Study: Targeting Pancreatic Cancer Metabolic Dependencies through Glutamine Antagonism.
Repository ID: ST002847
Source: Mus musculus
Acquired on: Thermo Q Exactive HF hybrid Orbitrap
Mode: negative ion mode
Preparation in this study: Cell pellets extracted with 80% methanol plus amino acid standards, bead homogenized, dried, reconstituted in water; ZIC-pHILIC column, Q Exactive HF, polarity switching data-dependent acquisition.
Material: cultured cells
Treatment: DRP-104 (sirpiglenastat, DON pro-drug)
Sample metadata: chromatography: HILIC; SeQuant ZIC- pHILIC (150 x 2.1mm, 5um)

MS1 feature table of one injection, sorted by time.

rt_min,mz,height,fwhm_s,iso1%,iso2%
6.61,190.071,2.0e5,18,6,-
6.61,243.130,1.3e5,10,-,-
6.61,121.938,4.4e4,11,-,-
6.61,434.140,2.9e4,18,-,-
6.63,78.037,5.3e4,12,-,-
6.63,432.104,3.9e4,24,-,-
6.63,91.037,3.1e4,17,-,-
6.66,243.131,1.7e5,12,8,-
6.66,242.994,1.7e5,13,10,-
6.66,181.050,1.5e5,19,7,-
6.66,127.983,7.9e4,10,-,-
6.66,128.036,7.6e4,12,-,-
6.66,245.065,7.5e4,21,-,-
6.66,121.916,7.1e4,7,-,-
6.66,166.017,6.5e4,16,-,-
6.66,203.834,6.4e4,143,-,-
6.66,425.119,5.7e4,16,21,-
6.66,78.038,5.6e4,9,-,-
6.66,78.027,4.0e4,19,-,-
6.66,146.045,3.7e4,17,-,-
6.66,227.091,3.6e4,63,-,-
6.66,140.034,3.2e4,23,-,-
6.66,481.192,3.1e4,33,-,-
6.66,223.797,2.9e4,148,-,-
6.66,531.093,2.8e4,16,-,-
6.68,509.112,7.5e4,18,25,-
6.68,121.915,6.4e4,7,-,-
6.68,205.832,6.3e4,144,-,-
6.68,121.936,5.7e4,8,-,-
6.68,121.892,5.1e4,9,-,-
6.68,152.034,4.9e4,21,-,-
6.68,78.014,4.3e4,9,-,-
6.68,78.025,3.9e4,7,-,-
6.68,509.215,2.8e4,15,-,-
6.70,494.119,1.1e5,19,-,-
6.70,121.893,6.0e4,12,-,-
6.70,78.015,5.5e4,10,-,-
6.73,147.044,7.4e4,6,-,-
6.73,82.966,6.9e4,14,-,-
6.75,488.133,2.0e5,18,18,-
